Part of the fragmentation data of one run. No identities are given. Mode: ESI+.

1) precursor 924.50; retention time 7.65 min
[(289.927, 100) (828.670, 31) (900.484, 88) (901.353, 37) (902.519, 28) (903.518, 32) (903.781, 41) (904.431, 56) (904.743, 46) (905.483, 44) (905.548, 44) (906.486, 37) (906.572, 37) (906.886, 32) (907.243, 32) (907.436, 37) (907.856, 32) (908.336, 46) (908.474, 67) (908.535, 32) (909.311, 37) (909.487, 90) (910.523, 28) (911.465, 28) (912.467, 32) (913.430, 28) (915.479, 70) (916.159, 28) (918.510, 67) (919.449, 28) (919.523, 33) (920.181, 56) (920.471, 37) (921.507, 54) (922.491, 28) (924.498, 30)]

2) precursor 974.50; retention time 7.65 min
[(289.927, 29) (951.557, 12) (951.600, 14) (953.513, 85) (953.852, 100) (954.184, 62) (954.514, 79) (954.855, 23) (955.463, 17) (958.544, 30) (959.537, 26) (960.844, 32) (961.159, 10) (961.515, 28) (961.834, 27) (962.545, 26) (964.906, 12) (966.160, 12) (966.494, 30) (966.831, 28) (967.197, 35) (967.425, 10) (967.529, 52) (967.857, 58) (968.201, 44) (968.532, 35) (968.853, 16) (971.572, 68) (972.037, 12) (972.556, 65)]

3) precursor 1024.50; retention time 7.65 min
[(112.896, 12) (289.936, 50) (807.709, 15) (865.498, 26) (949.573, 25) (954.540, 19) (957.466, 14) (966.504, 17) (967.525, 14) (980.509, 14) (983.424, 25) (999.136, 13) (999.465, 14) (1000.550, 17) (1000.992, 25) (1003.526, 60) (1003.605, 59) (1004.559, 83) (1005.488, 40) (1005.563, 100) (1006.539, 26) (1006.618, 16) (1007.541, 44) (1007.641, 20) (1008.217, 14) (1010.474, 23) (1012.449, 19) (1014.414, 11) (1015.489, 40) (1016.574, 20) (1017.583, 14) (1018.564, 13) (1019.587, 30) (1020.550, 11) (1022.562, 29) (1022.671, 14)]

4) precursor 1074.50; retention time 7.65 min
[(289.927, 51) (291.926, 20) (595.238, 16) (611.253, 30) (723.277, 15) (740.289, 100) (741.290, 43) (765.535, 11) (825.312, 14) (851.354, 36) (853.316, 14) (869.330, 79) (870.338, 32) (909.347, 26) (910.324, 19) (926.368, 35) (927.370, 15) (979.846, 13) (980.832, 15) (1051.499, 13) (1052.544, 19) (1052.956, 16) (1055.632, 19) (1056.826, 12) (1057.447, 20) (1060.442, 16) (1064.486, 32) (1068.350, 24) (1069.938, 13) (1070.645, 27) (1072.632, 43)]

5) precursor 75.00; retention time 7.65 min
[(50.015, 3) (51.023, 1) (53.001, 5) (53.038, 6) (55.051, 3) (56.049, 6) (57.057, 2) (58.064, 7) (59.049, 100) (60.045, 9) (60.061, 1) (60.081, 5) (61.036, 22) (68.055, 5) (69.044, 22) (70.064, 3) (72.078, 5) (73.063, 3)]

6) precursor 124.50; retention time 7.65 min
[(51.022, 6) (53.039, 5) (55.054, 5) (56.051, 4) (58.064, 72) (59.048, 16) (59.071, 20) (60.045, 5) (61.027, 6) (65.038, 11) (70.063, 9) (72.079, 8) (73.063, 16) (77.038, 29) (79.053, 22) (81.069, 9) (84.043, 4) (84.958, 5) (89.036, 4) (89.059, 3) (91.053, 11) (94.043, 4) (95.081, 8) (100.077, 4) (105.031, 18) (106.036, 6) (106.063, 26) (107.079, 4) (114.064, 5) (116.049, 9) (118.085, 100) (119.087, 15) (120.082, 8) (121.030, 7) (121.089, 3) (122.095, 11)]

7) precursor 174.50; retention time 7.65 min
[(59.049, 23) (65.040, 20) (70.065, 23) (73.065, 34) (77.040, 42) (79.055, 19) (81.072, 18) (83.051, 21) (84.961, 23) (91.057, 22) (93.071, 19) (105.036, 100) (107.050, 19) (109.104, 18) (117.068, 30) (118.088, 23) (119.087, 18) (130.075, 27) (133.069, 28) (135.047, 65) (135.107, 30) (138.070, 36) (141.093, 27) (145.054, 19) (149.025, 90) (151.111, 20) (153.089, 21) (157.093, 29) (158.101, 19) (159.101, 25) (162.115, 89) (163.040, 25) (163.124, 39) (171.104, 31) (171.148, 19) (172.111, 22)]

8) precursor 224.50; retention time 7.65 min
[(55.056, 2) (56.050, 5) (59.050, 2) (59.060, 2) (69.070, 2) (70.066, 8) (72.082, 5) (77.040, 4) (79.056, 3) (91.055, 6) (93.070, 4) (100.076, 100) (101.080, 9) (106.067, 2) (107.085, 2) (111.118, 3) (115.055, 2) (119.087, 2) (129.069, 3) (134.061, 27) (135.061, 4) (145.101, 2) (149.025, 8) (159.067, 4) (160.077, 6) (160.099, 6) (165.057, 3) (177.058, 3) (177.127, 2) (188.071, 7) (203.066, 2) (205.160, 6) (215.127, 2) (216.160, 53) (217.165, 10) (220.180, 2)]

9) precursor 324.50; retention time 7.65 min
[(59.060, 15) (111.115, 10) (112.894, 16) (133.086, 21) (151.098, 12) (187.087, 11) (197.927, 20) (209.018, 10) (211.142, 10) (216.091, 15) (217.096, 43) (225.100, 11) (226.087, 15) (239.101, 10) (254.130, 13) (265.118, 22) (273.951, 22) (283.175, 22) (289.114, 100) (289.925, 24) (290.124, 10) (297.144, 12) (301.141, 22) (302.147, 10) (303.073, 18) (303.145, 32) (305.140, 34) (309.078, 16) (310.157, 20) (311.107, 9) (311.164, 21) (315.225, 9) (317.112, 26) (318.159, 19) (319.113, 11) (321.133, 35)]

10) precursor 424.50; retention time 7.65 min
[(86.060, 3) (87.043, 3) (89.059, 20) (90.062, 2) (103.040, 2) (131.072, 2) (133.086, 39) (134.088, 4) (177.112, 24) (178.118, 2) (195.119, 2) (207.128, 2) (221.087, 2) (221.137, 7) (222.141, 2) (239.149, 2) (265.167, 5) (283.177, 1) (289.931, 2) (309.191, 3) (327.203, 4) (371.227, 6) (397.240, 2) (401.259, 3) (402.254, 2) (407.176, 3) (409.185, 5) (410.125, 2) (411.223, 4) (415.256, 100) (416.260, 33) (417.263, 6) (418.271, 2) (419.263, 3) (419.757, 2) (420.257, 2)]

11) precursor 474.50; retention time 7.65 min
[(133.088, 2) (147.067, 2) (195.122, 1) (207.031, 1) (281.055, 1) (289.933, 1) (295.113, 1) (341.019, 5) (342.021, 1) (343.018, 1) (369.121, 2) (376.213, 1) (429.092, 3) (430.088, 2) (443.213, 2) (445.123, 5) (447.121, 2) (451.222, 2) (453.211, 100) (453.786, 1) (454.217, 29) (455.234, 32) (456.234, 9) (457.247, 2) (459.184, 1) (459.295, 2) (460.238, 3) (460.303, 2) (461.248, 2) (465.199, 3) (467.193, 8) (468.200, 3) (469.203, 2) (471.272, 1) (472.277, 8)]

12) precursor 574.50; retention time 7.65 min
[(223.107, 39) (289.926, 48) (301.189, 24) (533.327, 29) (546.212, 42) (546.723, 32) (550.288, 31) (550.777, 30) (551.242, 52) (552.304, 32) (553.217, 39) (555.308, 24) (556.296, 24) (557.231, 51) (558.248, 53) (558.744, 24) (560.319, 61) (561.289, 65) (562.315, 29) (564.324, 42) (565.194, 27) (567.247, 47) (568.203, 41) (568.328, 24) (568.705, 25) (569.226, 69) (569.283, 30) (570.359, 28) (571.275, 100) (572.266, 62) (572.336, 41)]

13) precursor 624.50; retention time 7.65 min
[(221.082, 15) (267.000, 13) (281.053, 15) (289.928, 22) (355.069, 48) (356.070, 14) (357.071, 11) (574.351, 20) (587.356, 15) (588.369, 10) (598.366, 10) (602.309, 10) (602.358, 17) (603.308, 11) (605.342, 39) (606.339, 25) (608.341, 27) (609.878, 15) (610.185, 100) (610.359, 44) (611.184, 66) (611.341, 18) (612.180, 33) (612.312, 54) (613.183, 29) (613.331, 30) (614.346, 22) (615.256, 17) (616.331, 15) (616.845, 12) (618.357, 12) (619.317, 17) (620.350, 24) (622.356, 43)]

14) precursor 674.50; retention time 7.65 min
[(289.931, 88) (341.022, 40) (429.089, 42) (641.381, 52) (642.409, 28) (652.353, 100) (653.384, 50) (653.908, 29) (654.325, 30) (654.393, 37) (656.374, 60) (657.273, 70) (657.323, 44) (658.294, 46) (659.334, 47) (663.359, 56) (664.391, 48) (665.399, 43) (666.367, 70) (666.407, 53) (667.255, 33) (667.412, 71) (668.395, 82) (669.347, 37) (670.356, 52) (671.276, 68) (672.368, 43)]

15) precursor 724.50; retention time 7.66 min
[(289.931, 25) (663.398, 12) (685.424, 33) (686.436, 17) (701.313, 15) (702.441, 10) (703.291, 18) (704.659, 12) (705.369, 15) (706.396, 17) (707.409, 100) (708.412, 41) (709.352, 16) (709.417, 35) (710.386, 10) (711.424, 28) (712.351, 13) (715.392, 16) (715.645, 21) (715.892, 13) (716.392, 14) (716.889, 16) (717.314, 12) (719.294, 13) (719.420, 11) (721.374, 20)]

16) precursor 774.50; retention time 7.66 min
[(289.933, 52) (726.361, 18) (726.419, 16) (727.408, 18) (739.393, 22) (740.435, 18) (743.449, 18) (745.934, 16) (750.430, 26) (751.430, 42) (752.418, 21) (753.398, 100) (753.497, 16) (754.424, 53) (755.419, 34) (758.223, 44) (758.399, 23) (758.455, 24) (759.229, 16) (759.284, 16) (760.224, 35) (760.452, 29) (761.231, 20) (761.391, 16) (761.484, 20) (762.448, 21) (763.404, 36) (763.460, 34) (764.458, 41) (765.407, 92) (766.408, 67) (767.429, 70) (768.415, 61) (769.433, 34) (771.393, 23)]

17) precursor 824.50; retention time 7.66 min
[(289.928, 50) (291.925, 13) (726.416, 14) (735.465, 28) (796.523, 24) (797.508, 24) (801.265, 17) (802.569, 24) (803.429, 17) (804.435, 18) (805.452, 17) (806.482, 13) (807.468, 27) (807.983, 19) (808.483, 100) (809.322, 17) (809.380, 15) (809.506, 54) (810.014, 22) (810.486, 29) (810.767, 17) (812.421, 18) (813.388, 33) (814.398, 18) (816.478, 27) (816.705, 17) (817.448, 18) (818.468, 86) (818.501, 33) (819.476, 71) (820.433, 53) (820.498, 28) (824.494, 24)]

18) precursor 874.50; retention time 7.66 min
[(289.930, 21) (292.109, 11) (577.541, 11) (837.481, 16) (838.515, 42) (839.511, 37) (850.498, 12) (851.349, 15) (851.475, 15) (853.466, 16) (854.369, 17) (854.505, 36) (855.473, 17) (856.535, 25) (857.570, 13) (859.358, 12) (859.502, 15) (860.490, 100) (861.373, 13) (861.491, 57) (862.497, 29) (863.491, 18) (863.536, 12) (864.457, 24) (864.537, 10) (865.473, 40) (866.454, 12) (870.380, 12) (870.479, 10)]

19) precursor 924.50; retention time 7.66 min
[(289.932, 100) (291.927, 31) (740.284, 27) (838.511, 45) (839.460, 29) (844.445, 32) (854.491, 44) (861.492, 31) (904.112, 30) (904.215, 34) (905.449, 30) (905.526, 58) (906.276, 32) (906.451, 49) (906.573, 32) (907.496, 30) (908.279, 30) (908.488, 75) (908.554, 26) (909.404, 45) (909.506, 90) (909.653, 26) (910.449, 71) (910.683, 30) (912.534, 26) (914.412, 34) (916.953, 45) (917.503, 45) (918.392, 68) (920.214, 28) (920.538, 66) (920.844, 59) (922.011, 62) (922.080, 26) (922.445, 43) (922.964, 31)]

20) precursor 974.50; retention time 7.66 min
[(289.932, 25) (949.580, 42) (950.577, 26) (951.560, 14) (952.970, 15) (953.529, 55) (953.858, 100) (954.190, 77) (954.521, 57) (954.867, 39) (955.854, 12) (958.397, 12) (959.539, 33) (960.551, 12) (960.832, 27) (961.191, 30) (961.520, 39) (961.858, 12) (962.200, 12) (962.562, 27) (963.401, 15) (964.312, 30) (965.289, 19) (965.588, 11) (966.501, 12) (966.583, 11) (966.874, 12) (967.193, 12) (967.520, 56) (967.865, 49) (968.206, 36) (968.529, 25) (968.875, 11) (971.541, 50) (971.594, 24) (972.567, 69)]

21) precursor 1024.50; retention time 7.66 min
[(289.927, 62) (745.594, 22) (953.522, 26) (953.815, 21) (967.512, 18) (983.049, 23) (988.823, 16) (999.581, 19) (1000.463, 38) (1001.439, 24) (1001.536, 20) (1002.557, 41) (1003.067, 22) (1003.508, 22) (1003.557, 56) (1003.616, 27) (1004.476, 16) (1004.539, 79) (1005.534, 100) (1006.497, 25) (1006.559, 24) (1006.594, 16) (1007.266, 24) (1007.577, 28) (1008.575, 24) (1010.541, 32) (1011.461, 19) (1013.335, 28) (1014.445, 19) (1015.386, 19) (1016.587, 22) (1017.250, 16) (1018.435, 41) (1019.540, 45) (1020.590, 19) (1021.564, 33)]

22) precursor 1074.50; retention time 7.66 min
[(289.929, 36) (611.255, 17) (710.261, 24) (740.278, 86) (741.280, 28) (824.301, 34) (852.281, 17) (853.330, 20) (869.326, 100) (870.336, 30) (871.337, 21) (891.320, 13) (909.325, 23) (926.343, 67) (927.366, 16) (972.522, 11) (1045.399, 16) (1049.456, 11) (1051.511, 29) (1053.341, 58) (1054.290, 14) (1056.341, 36) (1056.593, 39) (1057.392, 21) (1057.622, 35) (1058.871, 14) (1060.642, 35) (1062.634, 25) (1065.361, 11) (1065.803, 17) (1066.327, 22) (1067.634, 22) (1068.073, 25) (1070.474, 14) (1070.619, 15) (1072.639, 17)]

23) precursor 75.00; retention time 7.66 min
[(50.013, 1) (53.000, 18) (53.035, 6) (54.005, 5) (54.031, 2) (55.052, 3) (56.050, 7) (57.031, 3) (58.027, 4) (58.062, 4) (59.048, 100) (60.046, 12) (60.079, 4) (60.986, 2) (61.035, 18) (63.998, 5) (65.037, 3) (67.052, 4) (69.043, 30) (70.064, 9) (72.080, 2) (73.061, 5)]

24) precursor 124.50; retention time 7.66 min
[(51.023, 5) (55.054, 3) (57.069, 4) (58.064, 61) (59.047, 27) (59.070, 18) (61.026, 4) (65.037, 13) (70.065, 8) (72.078, 26) (73.063, 20) (77.038, 33) (78.039, 4) (79.053, 18) (80.047, 4) (81.071, 4) (82.049, 4) (84.045, 4) (91.052, 11) (93.059, 4) (96.075, 4) (100.077, 4) (105.032, 11) (106.062, 18) (107.070, 5) (108.078, 6) (109.010, 6) (109.070, 7) (114.084, 13) (116.048, 22) (118.085, 100) (119.033, 3) (119.088, 4) (121.025, 15) (121.087, 7) (122.091, 5)]

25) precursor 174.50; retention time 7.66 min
[(59.050, 16) (69.069, 15) (73.068, 18) (77.036, 27) (84.082, 12) (84.960, 16) (91.052, 12) (93.063, 14) (103.046, 13) (105.033, 41) (105.068, 13) (107.049, 18) (118.086, 22) (120.079, 19) (121.083, 19) (130.061, 23) (131.085, 15) (133.065, 18) (134.064, 14) (135.045, 47) (135.113, 13) (136.048, 17) (145.103, 13) (149.024, 52) (149.118, 18) (153.092, 13) (158.092, 12) (159.071, 17) (160.101, 13) (161.108, 17) (162.113, 100) (163.041, 39) (163.123, 12) (170.097, 17) (171.102, 20) (171.141, 13)]

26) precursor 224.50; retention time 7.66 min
[(55.056, 3) (56.049, 4) (69.070, 3) (70.066, 5) (79.055, 3) (91.055, 5) (93.070, 5) (100.076, 100) (101.080, 8) (115.054, 3) (121.064, 4) (129.069, 3) (131.088, 3) (133.098, 3) (134.060, 43) (135.062, 7) (149.024, 16) (159.065, 4) (160.093, 17) (161.097, 3) (165.056, 4) (173.090, 3) (177.059, 3) (188.071, 11) (189.074, 3) (203.056, 4) (205.160, 18) (207.176, 4) (215.132, 3) (216.161, 93) (217.108, 5) (217.163, 22) (218.163, 3) (219.175, 5) (220.183, 7) (222.113, 3)]

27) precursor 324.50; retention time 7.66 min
[(59.057, 30) (112.892, 21) (119.085, 22) (130.052, 27) (133.085, 31) (147.074, 27) (149.019, 24) (174.993, 34) (177.106, 24) (179.091, 22) (181.084, 28) (182.070, 22) (189.103, 30) (195.117, 23) (197.921, 31) (217.095, 76) (218.099, 23) (229.098, 30) (231.128, 22) (233.158, 31) (253.091, 23) (283.174, 45) (284.199, 21) (289.115, 100) (289.928, 61) (290.125, 34) (297.184, 25) (301.136, 40) (303.132, 41) (305.144, 47) (311.199, 22) (313.242, 52) (317.117, 41) (319.118, 46) (321.138, 30) (322.126, 30)]

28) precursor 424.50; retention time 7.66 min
[(86.060, 2) (87.044, 2) (89.060, 21) (103.039, 2) (131.072, 2) (133.086, 37) (134.090, 3) (177.114, 20) (178.115, 2) (221.088, 2) (221.138, 7) (239.149, 2) (265.165, 4) (283.174, 2) (289.929, 2) (295.107, 2) (309.192, 3) (327.201, 4) (371.229, 6) (395.233, 2) (397.241, 3) (401.254, 2) (403.234, 2) (404.178, 2) (409.181, 4) (410.134, 3) (411.134, 2) (411.218, 2) (412.231, 2) (413.929, 2) (415.256, 100) (416.259, 38) (417.260, 9) (419.264, 2) (419.757, 5) (420.263, 3)]

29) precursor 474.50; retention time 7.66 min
[(86.058, 2) (87.043, 1) (89.059, 2) (103.038, 1) (133.085, 2) (147.065, 2) (195.115, 1) (207.035, 1) (221.085, 1) (289.923, 1) (341.019, 6) (342.017, 2) (343.013, 1) (397.196, 1) (429.090, 3) (430.090, 1) (431.091, 1) (443.214, 2) (445.119, 4) (446.120, 2) (451.215, 2) (451.765, 1) (453.209, 100) (454.212, 28) (455.232, 31) (456.243, 8) (457.209, 1) (459.285, 2) (460.236, 3) (460.306, 2) (465.189, 2) (466.196, 1) (467.186, 7) (468.195, 2) (469.200, 1) (472.276, 7)]

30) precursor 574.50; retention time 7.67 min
[(133.083, 16) (166.088, 14) (223.110, 20) (289.930, 29) (543.299, 27) (546.217, 22) (550.340, 17) (550.765, 28) (551.357, 18) (552.332, 19) (553.324, 15) (554.336, 14) (555.296, 30) (556.333, 30) (557.228, 52) (558.250, 25) (559.316, 17) (560.320, 100) (560.803, 21) (561.314, 40) (562.318, 26) (565.201, 29) (565.281, 21) (567.270, 26) (568.206, 17) (568.300, 21) (569.246, 33) (570.348, 41) (571.270, 79) (572.272, 31) (572.349, 22)]

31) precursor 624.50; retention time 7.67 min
[(221.088, 23) (267.000, 18) (281.055, 23) (289.934, 19) (355.071, 82) (356.072, 32) (357.070, 33) (400.987, 19) (574.361, 35) (588.357, 21) (593.852, 16) (594.372, 17) (600.875, 19) (601.324, 16) (601.398, 19) (602.361, 34) (605.342, 46) (606.330, 28) (607.209, 18) (608.340, 34) (610.180, 100) (610.350, 80) (611.186, 62) (611.363, 21) (612.176, 73) (612.320, 61) (613.189, 23) (613.233, 16) (614.339, 22) (615.253, 18) (615.847, 21) (620.358, 31) (621.347, 27) (622.357, 35)]

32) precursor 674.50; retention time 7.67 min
[(289.930, 86) (341.031, 36) (429.093, 33) (643.913, 39) (649.364, 52) (650.383, 36) (651.314, 40) (652.381, 54) (653.395, 63) (654.336, 37) (654.404, 34) (655.345, 38) (656.411, 41) (657.275, 71) (657.339, 58) (658.359, 43) (659.298, 59) (660.395, 50) (663.378, 67) (666.378, 94) (667.411, 90) (668.382, 100) (670.346, 63) (671.366, 78) (672.346, 48)]

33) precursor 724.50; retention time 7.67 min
[(289.930, 37) (642.390, 15) (685.434, 42) (686.434, 16) (696.441, 15) (697.433, 24) (698.446, 23) (701.312, 34) (703.306, 20) (704.424, 17) (704.926, 12) (705.152, 15) (705.410, 14) (706.377, 25) (706.893, 15) (707.413, 100) (708.415, 58) (709.418, 44) (710.401, 36) (711.294, 15) (712.396, 18) (713.269, 14) (713.393, 13) (715.397, 15) (715.644, 20) (715.904, 31) (716.450, 12) (717.301, 12) (720.914, 15) (721.377, 32) (722.402, 18)]

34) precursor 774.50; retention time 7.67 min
[(289.924, 40) (695.425, 18) (727.437, 17) (739.453, 21) (750.400, 28) (751.425, 33) (752.461, 17) (753.391, 100) (754.393, 45) (755.387, 37) (756.431, 41) (757.284, 22) (757.467, 15) (758.213, 36) (758.444, 16) (759.063, 21) (759.221, 18) (759.384, 18) (760.205, 16) (761.326, 35) (761.433, 17) (763.428, 38) (764.457, 44) (764.967, 23) (765.399, 95) (766.411, 58) (767.251, 30) (767.420, 81) (767.944, 21) (768.438, 41) (769.359, 15) (769.425, 33) (770.426, 18) (771.390, 26) (772.293, 17) (774.500, 18)]

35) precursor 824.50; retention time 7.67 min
[(289.926, 65) (507.383, 15) (753.450, 18) (795.483, 23) (796.490, 42) (797.534, 15) (804.370, 15) (804.458, 34) (805.371, 16) (805.446, 33) (805.943, 21) (806.444, 17) (807.415, 32) (808.497, 60) (808.986, 25) (809.128, 19) (809.492, 63) (810.386, 14) (810.457, 23) (810.522, 23) (811.515, 16) (814.981, 23) (816.358, 16) (816.444, 40) (817.308, 17) (817.443, 19) (818.482, 100) (819.482, 65) (820.493, 53) (821.484, 37) (822.360, 19) (822.490, 34)]

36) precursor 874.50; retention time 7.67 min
[(274.095, 8) (289.930, 21) (578.555, 9) (579.541, 9) (838.510, 30) (839.521, 8) (850.458, 18) (851.457, 10) (852.779, 12) (854.500, 38) (855.501, 10) (858.434, 12) (860.491, 100) (861.499, 60) (862.504, 40) (863.011, 8) (863.514, 16) (864.480, 41) (865.047, 10) (865.492, 21) (867.783, 8) (869.343, 15) (869.524, 11)]

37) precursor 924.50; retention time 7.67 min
[(289.931, 90) (605.557, 29) (860.498, 32) (869.414, 37) (895.529, 32) (900.480, 30) (901.424, 32) (902.499, 57) (903.446, 59) (903.508, 41) (904.426, 73) (905.189, 51) (905.418, 54) (905.621, 32) (906.450, 68) (906.507, 68) (907.503, 62) (908.498, 100) (909.152, 38) (909.278, 43) (909.510, 62) (909.976, 54) (910.327, 32) (910.417, 43) (911.485, 30) (912.555, 30) (914.015, 32) (914.571, 33) (915.563, 52) (916.410, 38) (918.859, 38) (919.467, 38) (919.565, 79) (920.481, 52) (920.573, 57) (922.154, 33)]

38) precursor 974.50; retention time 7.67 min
[(289.932, 17) (949.566, 21) (950.579, 13) (951.568, 13) (952.737, 13) (953.528, 77) (953.853, 86) (954.187, 64) (954.513, 42) (954.858, 30) (955.189, 20) (955.355, 23) (959.556, 17) (960.568, 15) (960.852, 12) (961.177, 29) (961.510, 27) (961.847, 21) (962.519, 13) (963.525, 11) (964.519, 20) (965.565, 34) (965.808, 16) (966.376, 12) (966.594, 15) (966.833, 24) (967.191, 37) (967.531, 57) (967.858, 25) (968.200, 26) (968.512, 16) (968.846, 13) (969.191, 16) (971.563, 100) (972.560, 75) (972.939, 16)]

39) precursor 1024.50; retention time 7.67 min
[(112.893, 17) (289.929, 69) (631.630, 17) (770.357, 19) (954.181, 21) (954.493, 43) (960.826, 27) (965.480, 22) (974.523, 22) (993.056, 22) (999.792, 33) (1001.579, 61) (1002.538, 22) (1002.602, 28) (1002.879, 28) (1003.526, 78) (1003.601, 36) (1004.535, 58) (1005.550, 100) (1006.497, 67) (1006.582, 47) (1007.635, 28) (1008.621, 22) (1008.789, 22) (1009.496, 66) (1010.353, 22) (1012.403, 39) (1016.548, 22) (1017.563, 25) (1018.169, 39) (1019.551, 89) (1022.532, 33)]

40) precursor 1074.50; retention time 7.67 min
[(289.930, 29) (291.926, 13) (711.248, 11) (740.285, 95) (741.295, 27) (852.285, 21) (869.329, 100) (870.332, 55) (908.375, 26) (910.339, 13) (926.346, 37) (927.331, 17) (971.559, 13) (1051.508, 13) (1051.661, 11) (1052.183, 11) (1052.394, 39) (1053.333, 18) (1057.655, 13) (1058.601, 12) (1059.314, 18) (1059.564, 30) (1061.052, 12) (1061.684, 18) (1070.624, 36) (1070.826, 21) (1072.495, 23) (1072.622, 13)]

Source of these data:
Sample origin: Homo sapiens
Mass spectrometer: TripleTOF 5600+
This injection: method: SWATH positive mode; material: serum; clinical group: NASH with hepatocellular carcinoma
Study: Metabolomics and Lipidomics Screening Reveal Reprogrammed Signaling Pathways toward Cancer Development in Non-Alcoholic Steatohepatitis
